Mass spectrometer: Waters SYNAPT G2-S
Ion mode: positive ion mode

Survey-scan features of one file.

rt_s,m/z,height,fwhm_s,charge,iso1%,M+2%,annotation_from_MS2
126,311.146,4.0e3,29,-,-,-,
126,193.049,4.0e3,21,-,-,-,
126,423.125,3.9e3,29,1,31,-,
126,352.102,3.8e3,41,-,-,-,
126,207.101,3.7e3,62,-,-,-,
126,425.142,3.0e3,29,-,-,-,
126,250.070,3.0e3,33,-,-,-,
126,407.094,3.0e3,29,-,-,-,
126,380.097,2.5e3,33,-,-,-,
126,359.131,2.5e3,34,-,-,-,
126,420.129,2.5e3,25,-,-,-,
126,425.105,2.4e3,33,-,-,-,
126,451.121,2.3e3,29,-,-,-,
126,369.116,2.3e3,58,-,-,-,
126,211.095,2.0e3,29,-,-,-,
126,181.086,2.0e3,42,-,-,-,
126,338.088,1.9e3,62,-,-,-,
130,330.191,4.7e4,17,-,-,-,
130,393.079,1.4e4,24,-,-,-,
130,351.069,1.3e4,41,-,-,-,
130,383.131,1.3e4,53,1,22,-,
130,179.070,9.5e3,17,-,-,-,
130,263.102,8.6e3,25,-,-,-,
130,342.191,8.3e3,12,-,-,-,
130,203.081,7.7e3,17,-,-,-,
130,192.066,7.6e3,25,-,-,-,
130,137.060,7.0e3,45,-,-,-,
130,371.167,6.6e3,25,-,-,-,
130,257.099,6.0e3,13,-,-,-,
130,119.049,5.1e3,46,-,-,-,
130,235.058,4.2e3,20,-,-,-,
130,266.139,3.3e3,41,-,-,-,
130,217.047,3.0e3,16,-,-,-,
130,313.124,2.9e3,12,-,-,-,
130,355.100,2.9e3,58,-,-,-,
130,357.116,2.8e3,46,-,-,-,
130,174.054,2.8e3,54,-,-,-,
130,163.075,2.6e3,37,-,-,-,
130,343.136,2.3e3,29,-,-,-,
130,279.085,2.0e3,24,-,-,-,
130,121.101,1.9e3,41,-,-,-,
130,357.151,1.9e3,37,-,-,-,
130,233.079,1.9e3,37,-,-,-,
135,130.050,5.2e5,12,1,5,-,
135,265.118,3.5e5,12,-,-,-,
135,248.092,9.6e4,16,-,-,-,C13H14NO4+
135,136.076,6.6e4,16,-,-,-,
135,270.074,6.4e4,16,-,-,-,
135,247.108,5.5e4,20,-,-,-,
135,147.077,4.3e4,16,-,-,-,
135,284.092,2.7e4,20,-,-,-,
135,225.072,1.3e4,24,-,-,-,
135,220.097,1.2e4,16,-,-,-,
135,340.175,1.2e4,16,-,-,-,
135,259.076,1.1e4,21,-,-,-,
135,421.109,8.2e3,16,-,-,-,
135,226.108,4.0e3,41,-,-,-,
135,291.132,3.5e3,34,-,-,-,
135,435.122,3.0e3,42,-,-,-,
135,255.103,2.5e3,20,-,-,-,
135,202.086,2.3e3,37,-,-,-,
135,231.112,2.3e3,33,-,-,-,
138,118.065,3.7e5,17,-,-,-,
138,202.048,2.3e5,25,-,-,-,
138,177.055,7.1e4,17,1,11,-,
138,274.069,3.9e4,20,-,-,-,
138,145.029,3.7e4,20,-,-,-,
138,123.044,2.0e4,29,-,-,-,
138,397.109,1.5e4,17,1,20,-,
138,180.065,1.0e4,24,-,-,-,
138,117.034,9.7e3,24,-,-,-,
138,353.083,7.6e3,25,-,-,-,
138,186.055,6.6e3,12,-,-,-,
138,385.110,4.6e3,32,-,-,-,
138,353.157,4.1e3,20,-,-,-,
138,158.060,3.6e3,25,-,-,-,
138,263.091,3.1e3,20,-,-,-,
142,391.099,3.6e4,20,-,-,-,
142,147.044,3.0e4,29,-,-,-,
142,423.162,1.2e4,16,1,24,-,
142,229.104,1.1e4,20,-,-,-,
142,339.104,9.2e3,16,-,-,-,
142,395.131,9.1e3,16,-,-,-,
142,181.097,5.5e3,24,-,-,-,
142,425.177,5.1e3,32,-,-,-,
142,247.131,4.2e3,16,-,-,-,
142,209.079,2.6e3,41,-,-,-,
142,249.074,2.1e3,41,-,-,-,
142,393.116,2.1e3,29,-,-,-,
142,179.107,2.0e3,32,-,-,-,
147,283.115,6.3e4,17,-,-,-,
147,302.196,1.5e4,17,-,-,-,
147,237.074,9.5e3,12,-,-,-,
147,107.049,5.4e3,24,-,-,-,
147,309.132,3.8e3,29,-,-,-,
147,441.172,3.5e3,42,-,-,-,
147,304.116,3.2e3,17,-,-,-,
147,469.203,2.9e3,34,-,-,-,
147,453.208,2.8e3,61,-,-,-,
147,305.099,2.3e3,25,-,-,-,
147,253.105,2.1e3,24,-,-,-,
147,311.183,2.0e3,54,-,-,-,
150,381.117,2.5e4,17,1,21,-,
150,239.089,1.1e4,17,1,14,-,
150,367.136,7.3e3,29,-,-,-,
150,205.085,6.5e3,17,-,-,-,
150,269.136,3.7e3,29,-,-,-,
150,353.122,2.5e3,32,-,-,-,
150,283.151,2.1e3,34,-,-,-,
150,346.131,2.1e3,12,-,-,-,
155,369.152,1.2e5,17,-,-,-,
155,374.085,4.1e4,17,-,-,-,
155,225.110,2.2e4,25,-,-,-,
155,130.050,1.1e4,17,-,-,-,
155,130.065,1.1e4,17,-,-,-,
155,193.121,5.0e3,20,-,-,-,
155,135.117,4.3e3,29,-,-,-,
155,281.136,3.1e3,17,-,-,-,
155,107.086,2.6e3,20,-,-,-,
155,172.976,2.5e3,17,-,-,-,
155,149.096,2.4e3,41,-,-,-,
159,241.105,5.0e4,29,-,-,-,
159,211.145,1.6e4,20,-,-,-,
159,207.064,1.5e4,17,-,-,-,
159,365.121,6.7e3,29,-,-,-,
159,330.227,6.3e3,17,-,-,-,
159,328.212,5.4e3,25,-,-,-,
159,139.076,4.5e3,20,-,-,-,
159,441.140,3.8e3,20,-,-,-,
159,263.089,2.7e3,24,-,-,-,
159,119.086,2.7e3,53,-,-,-,
159,471.218,2.3e3,49,-,-,-,
159,137.096,2.2e3,24,-,-,-,
163,237.074,5.9e4,15,-,-,-,
163,451.193,2.4e4,12,1,21,-,
163,267.121,1.6e4,20,1,14,-,
163,409.110,8.5e3,20,-,-,-,
163,221.079,8.3e3,24,-,-,-,
163,177.128,5.6e3,20,-,-,-,
163,109.065,3.8e3,20,-,-,-,
163,396.130,2.8e3,61,-,-,-,
163,467.157,2.4e3,15,-,-,-,
163,191.106,2.4e3,49,-,-,-,
167,344.207,7.0e4,17,-,-,-,
167,421.146,4.2e3,20,-,-,-,
167,151.076,3.3e3,20,-,-,-,
167,193.086,3.1e3,17,-,-,-,
167,239.126,2.2e3,24,-,-,-,
171,137.060,9.4e3,15,-,-,-,
171,427.193,5.1e3,20,-,-,-,
171,279.132,5.0e3,20,-,-,-,
171,175.148,3.5e3,24,-,-,-,
171,265.105,3.4e3,45,-,-,-,
171,133.101,3.2e3,15,-,-,-,
171,257.150,3.0e3,20,-,-,-,
171,307.116,1.9e3,53,-,-,-,
175,208.095,2.5e4,25,-,-,-,
175,399.125,9.0e3,20,-,-,-,
175,227.125,5.0e3,17,-,-,-,
175,327.105,3.0e3,29,-,-,-,
175,345.152,2.7e3,49,-,-,-,
179,239.089,2.7e4,17,-,-,-,
179,217.159,9.1e3,28,-,-,-,
179,461.103,5.5e3,25,-,-,-,
179,381.116,4.7e3,21,-,-,-,
179,120.081,2.5e3,25,-,-,-,
179,463.120,2.4e3,17,-,-,-,
184,365.120,1.1e4,17,-,-,-,
184,323.157,2.5e3,28,-,-,-,
184,225.110,2.3e3,17,-,-,-,
184,355.135,1.9e3,66,-,-,-,
187,387.162,5.5e4,17,-,-,-,C16H28NaO9+
187,191.070,3.4e4,20,-,-,-,
187,463.156,1.8e4,17,1,25,-,
187,291.131,1.2e4,17,-,-,-,
187,311.148,8.4e3,17,-,-,-,
187,284.185,6.9e3,17,-,-,-,
187,293.138,5.4e3,28,-,-,-,
187,119.049,5.2e3,28,-,-,-,
187,409.144,5.1e3,17,-,-,-,
187,521.234,5.0e3,25,-,-,-,
187,287.125,4.9e3,13,-,-,-,
187,247.132,4.6e3,17,-,-,-,
187,229.121,3.4e3,20,-,-,-,
187,211.131,2.7e3,12,-,-,-,
187,201.126,2.1e3,28,-,-,-,
187,275.127,2.1e3,32,-,-,-,
192,267.120,6.0e3,20,-,-,-,
192,483.146,5.8e3,25,-,-,-,
192,332.243,4.0e3,32,-,-,-,
192,130.065,3.8e3,20,-,-,-,
192,147.044,2.7e3,28,-,-,-,
192,328.212,2.3e3,15,-,-,-,
195,346.222,2.0e4,17,1,18,-,
195,385.146,1.3e4,20,1,21,-,
195,287.146,8.5e3,17,1,17,-,
195,473.197,3.3e3,12,-,-,-,
195,209.116,2.3e3,52,-,-,-,
195,273.167,2.3e3,20,-,-,-,
199,345.152,1.4e4,20,-,-,-,
